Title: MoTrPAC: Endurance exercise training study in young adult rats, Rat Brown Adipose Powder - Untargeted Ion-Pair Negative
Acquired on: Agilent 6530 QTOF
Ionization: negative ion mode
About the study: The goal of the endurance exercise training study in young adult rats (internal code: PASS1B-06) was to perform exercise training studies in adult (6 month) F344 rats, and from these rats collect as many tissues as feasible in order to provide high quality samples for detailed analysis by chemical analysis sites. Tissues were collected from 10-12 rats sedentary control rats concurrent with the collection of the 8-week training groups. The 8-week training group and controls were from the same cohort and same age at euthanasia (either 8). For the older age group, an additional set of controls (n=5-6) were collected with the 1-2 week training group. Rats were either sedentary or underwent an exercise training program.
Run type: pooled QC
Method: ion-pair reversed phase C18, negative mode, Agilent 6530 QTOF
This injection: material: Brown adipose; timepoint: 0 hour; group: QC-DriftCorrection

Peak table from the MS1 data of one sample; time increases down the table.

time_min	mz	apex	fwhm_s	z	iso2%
5.71	384.974	4.3e3	7	-	-
5.71	431.964	3.9e3	7	-	-
5.71	444.995	2.7e3	8	-	-
5.71	377.990	2.4e3	13	-	-
5.71	255.932	2.3e3	12	-	-
5.71	564.947	2.3e3	8	-	-
5.71	273.943	2.2e3	7	-	-
5.71	427.967	2.1e3	8	-	-
5.72	99.009	1.1e4	7	-	-
5.72	525.045	6.2e3	6	-	-
5.72	57.036	6.0e3	5	-	-
5.72	369.008	5.6e3	7	-	-
5.72	135.030	5.1e3	9	-	-
5.72	499.953	5.1e3	7	-	-
5.72	111.009	5.1e3	6	-	-
5.72	308.989	4.9e3	6	-	-
5.72	481.946	4.5e3	10	-	-
5.72	145.014	4.4e3	7	-	-
5.72	593.946	4.3e3	10	-	-
5.72	189.004	3.9e3	6	-	-
5.72	330.999	3.5e3	11	-	-
5.72	385.960	3.2e3	9	-	-
5.72	181.012	3.2e3	8	-	-
5.72	85.031	3.0e3	5	-	-
5.72	509.033	2.9e3	5	-	-
5.72	270.978	2.8e3	8	-	-
5.72	255.010	2.5e3	7	-	-
5.72	370.955	2.5e3	10	-	-
5.72	720.954	2.4e3	5	-	-
5.72	580.972	2.2e3	4	-	-
5.74	689.017	5.9e3	5	1	-
5.74	593.032	5.0e3	6	-	-
5.74	589.107	4.1e3	5	-	-
5.74	575.020	4.0e3	6	-	-
5.74	115.921	3.8e3	20	-	-
5.74	521.962	3.8e3	12	-	-
5.74	575.938	3.7e3	12	-	-
5.74	669.014	3.6e3	6	-	-
5.74	366.015	3.0e3	5	-	-
5.74	462.033	3.0e3	5	-	-
5.74	516.007	2.7e3	5	-	-
5.74	509.967	2.5e3	8	-	-
5.74	345.964	2.4e3	5	-	-
5.74	352.981	2.4e3	8	-	-
5.74	124.008	2.3e3	12	-	-
5.74	626.965	2.3e3	11	-	-
5.74	623.960	2.2e3	6	-	-
5.74	339.921	2.2e3	14	-	-
5.74	312.095	2.2e3	5	-	-
5.74	597.035	2.2e3	6	-	-
5.76	382.031	1.0e4	7	-	-
5.76	399.029	5.5e3	6	-	-
5.76	475.011	5.0e3	7	-	-
5.76	521.047	4.6e3	6	1	-
5.76	302.067	4.3e3	7	-	-
5.76	384.028	4.1e3	7	-	-
5.76	100.934	4.0e3	12	-	-
5.76	349.012	3.7e3	4	-	-
5.76	413.002	3.2e3	9	-	-
5.76	552.984	3.1e3	9	-	-
5.76	397.033	2.9e3	8	-	-
5.76	464.034	2.4e3	6	-	-
5.76	557.002	2.2e3	4	-	-
5.76	624.968	2.1e3	5	-	-
5.77	554.984	3.3e3	7	-	-
5.77	434.990	2.9e3	4	-	-
5.77	471.105	2.6e3	6	-	-
5.77	555.991	2.3e3	7	-	-
5.77	510.970	2.3e3	7	-	-
5.77	390.972	2.2e3	7	-	-
5.79	557.978	2.2e3	10	-	-
5.82	462.926	2.9e3	5	-	-
5.84	447.923	2.9e3	7	-	-
5.84	392.965	2.3e3	6	-	-
5.84	131.916	2.1e3	6	-	-
5.86	234.977	7.5e3	8	-	-
5.86	367.917	3.3e3	9	-	-
5.86	171.945	2.1e3	6	-	-
5.87	130.945	8.8e3	18	-	-
5.87	365.920	7.4e3	9	-	-
5.87	251.975	4.9e3	11	-	-
5.87	236.973	3.1e3	6	-	-
5.87	119.916	2.3e3	11	-	-
5.89	119.036	4.4e3	5	-	-
5.89	982.996	2.8e3	10	-	-
5.89	61.990	2.7e3	4	-	-
5.89	211.959	2.3e3	9	-	-
5.91	308.100	8.7e3	6	1	-
5.92	344.969	7.5e3	4	-	-
5.92	554.150	4.5e3	4	-	-
5.92	185.013	3.9e3	3	-	-
5.92	591.178	3.2e3	5	-	-
5.92	437.071	2.9e3	4	-	-
5.92	1023.979	2.8e3	23	-	-
5.92	982.992	2.6e3	9	-	-
5.94	343.022	1.0e4	6	-	-
5.94	129.020	8.5e3	5	-	-
5.94	209.031	8.2e3	7	-	-
5.94	790.655	6.8e3	4	-	-
5.94	87.010	6.2e3	6	-	-
5.94	759.726	5.6e3	4	-	-
5.94	857.701	5.6e3	4	-	-
5.94	396.002	5.3e3	4	-	-
5.94	406.077	5.2e3	3	-	-
5.94	462.980	4.9e3	4	-	-
5.94	401.058	4.1e3	4	-	-
5.94	560.957	3.0e3	4	-	-
5.94	692.678	2.8e3	3	-	-
5.94	378.110	2.5e3	4	-	-
5.94	674.899	2.4e3	4	-	-
5.94	419.067	2.3e3	5	-	-
5.94	314.020	2.1e3	4	-	-
5.96	888.632	1.0e4	4	-	-
5.96	680.046	6.2e3	5	-	-
5.96	737.744	4.1e3	4	-	-
5.96	1037.931	3.5e3	6	-	-
5.96	296.009	3.2e3	5	-	-
5.96	57.036	2.9e3	5	-	-
5.96	288.997	2.8e3	5	-	-
5.96	414.859	2.5e3	4	-	-
5.97	488.878	1.0e4	5	-	-
5.97	618.162	7.5e3	4	-	-
5.97	716.140	5.9e3	5	-	-
5.97	586.855	4.7e3	4	-	-
5.97	642.776	3.6e3	5	-	-
5.97	101.026	3.3e3	7	-	-
5.97	590.097	3.1e3	5	-	-
5.97	608.837	2.1e3	5	-	-
5.99	446.821	7.5e3	7	-	-
5.99	510.859	5.8e3	4	-	-
5.99	544.797	5.0e3	6	-	-
5.99	448.818	2.9e3	5	-	-
5.99	836.097	2.8e3	4	-	-
5.99	546.794	2.2e3	5	-	-
6.01	842.736	8.6e3	6	-	-
6.01	428.849	7.2e3	11	-	-
6.01	762.732	6.3e3	4	-	-
6.01	728.794	5.8e3	4	-	-
6.01	1017.970	4.6e3	6	1	-
6.01	198.919	4.2e3	8	-	-
6.01	322.826	4.1e3	5	-	-
6.01	860.708	3.8e3	5	-	-
6.01	319.826	3.8e3	5	-	-
6.01	320.826	3.4e3	4	-	-
6.01	764.730	3.2e3	5	-	-
6.01	800.003	3.2e3	9	1	-
6.01	664.755	2.9e3	7	-	-
6.01	980.666	2.9e3	6	-	-
6.01	417.804	2.7e3	4	-	-
6.01	346.297	2.6e3	4	-	-
6.01	321.826	2.3e3	3	-	-
6.01	566.778	2.2e3	8	-	-
6.01	956.678	2.2e3	8	-	-
6.02	388.065	5.0e3	5	-	-
6.02	882.690	3.9e3	7	-	-
6.02	290.089	3.2e3	3	-	-
6.02	330.873	2.5e3	15	-	-
6.04	434.864	6.9e3	9	-	-
6.04	646.784	6.4e3	8	-	-
6.04	750.777	5.9e3	6	-	-
6.04	652.800	5.4e3	6	-	-
6.04	962.696	4.5e3	8	-	-
6.04	848.751	3.8e3	7	-	-
6.06	132.900	9.6e3	15	-	-
6.06	864.718	6.4e3	5	-	-
6.06	336.887	3.2e3	13	-	-
6.06	548.808	3.1e3	11	-	-
6.06	99.926	3.0e3	16	-	-
6.06	460.007	2.4e3	14	1	-
6.06	766.743	2.4e3	9	-	-
6.06	554.823	2.1e3	8	-	-
6.07	456.011	1.0e4	12	1	65
6.07	137.892	6.9e3	15	-	-
6.07	138.892	2.4e3	13	-	-
6.09	153.869	4.4e3	15	-	-
6.11	403.944	2.2e3	11	-	-
6.14	70.947	9.7e3	17	-	-
6.14	270.796	2.3e3	11	-	-
6.17	155.866	3.1e3	15	-	-
6.19	72.944	8.6e3	15	-	-
6.19	957.970	8.0e3	20	-	-
6.22	436.943	3.9e3	10	1	78
6.22	574.934	2.1e3	11	-	-
6.22	694.892	2.1e3	6	-	-
6.24	476.958	5.6e3	7	-	-
6.24	758.969	5.0e3	8	1	-
6.24	856.949	3.2e3	5	-	-
6.24	498.941	2.6e3	4	-	-
6.25	956.974	4.9e3	20	-	-
6.25	736.988	3.8e3	8	1	-
6.25	1018.999	3.2e3	7	-	-
6.25	1040.982	2.8e3	7	-	-
6.27	1039.111	5.2e3	5	1	14
6.27	1012.981	2.3e3	7	-	-
6.29	78.960	7.4e3	5	-	-
6.29	1077.060	6.5e3	6	1	17
6.29	199.001	6.0e3	5	-	-
6.29	899.040	5.3e3	7	1	-
6.29	525.072	4.5e3	5	-	-
6.29	1181.052	4.4e3	7	1	21
6.29	1175.032	4.1e3	6	1	16
6.29	592.976	4.1e3	6	-	-
6.29	752.952	2.8e3	7	-	-
6.29	610.949	2.7e3	4	-	-
6.29	59.014	2.6e3	5	-	-
6.29	138.981	2.1e3	5	-	-
6.30	921.022	1.0e4	7	1	9
6.30	915.005	6.6e3	6	1	12
6.30	378.982	6.4e3	9	-	-
6.30	316.981	6.0e3	7	1	28
6.30	217.003	5.2e3	5	-	-
6.30	341.026	5.1e3	4	-	-
6.30	654.977	5.0e3	7	1	-
6.30	660.993	4.9e3	7	-	-
6.30	936.988	4.2e3	6	1	-
6.30	1197.015	4.0e3	6	1	-
6.30	598.993	3.7e3	6	-	-
6.30	160.963	3.5e3	4	-	-
6.30	557.006	3.3e3	5	-	-
6.30	1099.044	3.2e3	5	1	-
6.30	236.948	2.6e3	5	-	-
6.30	958.972	2.5e3	19	-	-
6.30	774.935	2.4e3	7	-	-
6.30	943.004	2.3e3	8	-	-
6.30	839.015	2.2e3	6	1	-
6.30	1105.055	2.1e3	6	-	-
6.30	299.008	2.1e3	4	-	-
6.42	128.036	5.2e3	7	-	-
6.42	647.030	2.6e3	9	-	-
6.44	477.032	4.1e3	12	1	-
6.44	406.318	2.9e3	10	1	-
6.45	419.048	7.6e3	7	-	-
6.45	277.024	7.5e3	8	-	-
6.45	313.052	6.1e3	7	-	-
6.45	325.008	3.6e3	7	-	-
6.45	437.022	3.2e3	5	-	-
6.45	589.047	2.6e3	9	-	-
6.45	387.004	2.4e3	6	-	-
6.45	531.061	2.2e3	5	-	-
6.45	425.069	2.1e3	7	-	-
6.47	483.049	5.6e3	7	-	-
6.47	389.038	5.3e3	7	-	-
6.47	346.990	5.2e3	5	1	-
6.47	359.028	5.1e3	8	-	-
6.47	426.995	4.2e3	7	-	-
6.47	320.997	3.8e3	7	-	-
6.47	471.040	2.4e3	7	-	-
6.47	499.016	2.2e3	7	-	-
6.49	247.014	8.5e3	9	-	-
6.49	171.028	4.7e3	10	-	-
6.49	314.981	4.3e3	8	-	-
6.49	441.030	3.1e3	6	-	-
6.49	208.984	2.6e3	7	-	-
6.49	448.976	2.4e3	8	-	-
6.50	111.021	8.8e3	6	-	-
6.50	329.017	6.5e3	9	-	-
6.50	444.961	3.1e3	10	-	-
6.50	336.964	3.0e3	6	-	-
6.50	428.995	2.7e3	9	-	-
6.50	322.115	2.2e3	4	-	-
6.50	354.935	2.2e3	8	-	-
6.52	234.976	1.0e4	19	-	-
6.52	204.965	7.2e3	8	-	-
6.52	236.972	6.0e3	19	-	-
6.52	411.020	3.8e3	8	-	-
6.52	306.952	3.7e3	10	-	-
6.52	453.036	2.6e3	11	-	-
6.52	206.961	2.5e3	14	-	-
6.52	146.984	2.4e3	13	-	-
6.52	450.976	2.4e3	9	-	-
6.52	312.969	2.3e3	7	-	-
6.52	399.066	2.2e3	5	-	-
6.54	286.970	4.4e3	10	-	-
6.54	340.994	4.1e3	11	-	-
6.54	368.972	3.3e3	9	-	-
6.54	264.904	3.2e3	9	-	-
6.54	392.966	3.0e3	15	-	-
6.54	423.026	2.6e3	10	-	-
6.55	299.007	8.6e3	14	-	-
6.55	229.013	8.3e3	6	-	-
6.55	59.015	6.1e3	17	-	-
6.55	398.981	4.1e3	16	-	-
6.55	400.974	3.0e3	12	-	-
6.55	463.014	3.0e3	6	-	-
6.55	311.015	3.0e3	9	-	-
6.55	328.939	2.7e3	9	-	-
6.55	348.973	2.4e3	6	-	-
6.55	440.953	2.3e3	6	-	-
6.55	474.968	2.2e3	11	-	-
6.55	446.954	2.1e3	12	-	-
6.57	489.041	8.8e3	8	-	-
6.57	276.941	7.1e3	13	-	-
6.57	374.991	4.6e3	17	-	-
6.57	346.296	4.4e3	19	-	-
6.57	388.956	3.8e3	13	-	-
6.57	236.948	3.5e3	11	-	-
6.57	436.943	2.9e3	14	-	-
6.57	408.990	2.8e3	9	-	-
6.57	469.006	2.8e3	11	-	-
6.57	401.045	2.5e3	5	-	-
6.57	242.965	2.5e3	13	-	-
6.57	458.922	2.2e3	11	-	-
6.57	448.899	2.2e3	6	-	-
6.57	416.977	2.2e3	11	-	-
6.59	381.009	6.5e3	14	-	-
6.59	511.023	3.9e3	10	-	-
6.59	520.999	2.9e3	5	-	-
6.59	393.017	2.7e3	13	-	-
6.59	305.023	2.6e3	12	-	-
6.59	160.963	2.5e3	18	-	-
6.59	394.958	2.5e3	13	-	-
6.59	831.074	2.5e3	6	-	-
6.59	506.960	2.4e3	11	-	-
6.59	475.019	2.4e3	10	-	-
6.59	272.976	2.2e3	11	-	-
6.59	480.985	2.2e3	10	-	-
6.59	484.977	2.2e3	22	-	-
6.59	314.941	2.2e3	7	-	-
6.60	547.053	9.5e3	6	-	-
6.60	281.004	9.3e3	8	-	-
6.60	476.958	5.0e3	14	-	-
6.60	363.010	4.6e3	11	-	-
6.60	190.973	4.3e3	6	-	-
6.60	571.045	4.2e3	8	-	-
6.60	445.010	3.9e3	8	-	-
6.60	490.995	3.8e3	12	-	-
6.60	282.958	3.5e3	12	-	-
6.60	556.999	3.4e3	12	-	-
6.60	377.055	3.4e3	4	-	-
6.60	460.977	3.3e3	12	-	-
6.60	385.001	3.3e3	7	-	-
6.60	266.959	2.8e3	15	-	-
6.60	298.024	2.5e3	12	-	-
6.60	669.019	2.5e3	6	-	-
6.60	482.974	2.4e3	6	-	-
6.60	412.954	2.4e3	15	-	-
6.60	555.083	2.3e3	8	-	-
6.62	801.064	9.4e3	6	1	-
6.62	639.010	7.3e3	8	1	-
6.62	660.993	6.4e3	8	-	-
6.62	563.017	6.3e3	6	-	-
6.62	823.046	6.3e3	7	-	-
6.62	200.955	5.8e3	7	-	-
6.62	921.021	4.5e3	7	1	-
6.62	807.084	4.3e3	5	-	-
6.62	943.004	4.1e3	8	-	-
6.62	318.977	4.0e3	15	-	-
6.62	557.005	3.6e3	7	-	-
6.62	829.065	3.5e3	4	-	-
6.62	667.011	3.3e3	5	-	-
6.62	645.025	3.3e3	10	-	-
6.62	498.939	3.2e3	9	-	-
6.62	400.970	3.0e3	8	-	-
6.62	881.038	2.9e3	8	-	-
6.62	1061.089	2.5e3	4	-	-
6.62	194.939	2.4e3	9	-	-
6.62	1018.987	2.3e3	10	-	-
6.62	1083.071	2.3e3	6	-	-
6.62	936.987	2.1e3	9	-	-
6.62	1105.056	2.1e3	6	-	-
6.62	250.993	2.1e3	7	-	-
6.64	316.980	1.0e4	15	-	-
6.64	283.068	8.3e3	6	-	-
6.64	543.095	6.1e3	6	-	-
6.64	438.994	5.3e3	12	-	-
6.64	364.967	4.3e3	10	-	-
6.64	780.952	3.7e3	8	-	-
6.64	543.050	3.7e3	5	-	-
6.64	767.105	3.5e3	5	-	-
6.64	758.970	3.5e3	8	-	-
6.64	507.076	3.1e3	5	-	-
6.64	515.103	3.1e3	5	-	-
6.64	399.026	2.8e3	7	-	-
6.64	545.044	2.6e3	6	-	-
6.64	774.937	2.2e3	13	-	-
6.65	429.154	7.9e3	5	-	-
6.65	271.037	6.9e3	4	-	-
6.65	531.068	6.5e3	4	-	-
6.65	323.041	6.3e3	6	-	-
6.65	407.172	5.5e3	4	-	-
6.65	379.044	5.1e3	7	-	-
6.65	196.895	4.7e3	6	-	-
6.65	132.924	4.7e3	12	-	-
6.65	505.140	4.4e3	5	-	-
6.65	501.061	4.4e3	6	-	-
6.65	315.097	4.1e3	5	-	-
6.65	605.048	3.9e3	6	-	-
6.65	225.065	3.8e3	5	-	-
6.65	369.013	3.8e3	4	-	-
6.65	348.978	3.8e3	4	-	-
6.65	367.089	3.6e3	5	-	-
6.65	553.050	3.4e3	4	-	-
6.65	463.035	3.3e3	5	-	-
6.65	561.075	3.0e3	7	-	-
6.65	325.036	2.9e3	6	-	-
6.65	391.082	2.9e3	5	-	-
6.65	583.062	2.8e3	6	-	-
6.65	116.051	2.7e3	5	-	-
6.65	99.926	2.7e3	10	-	-
6.65	587.010	2.6e3	9	-	-
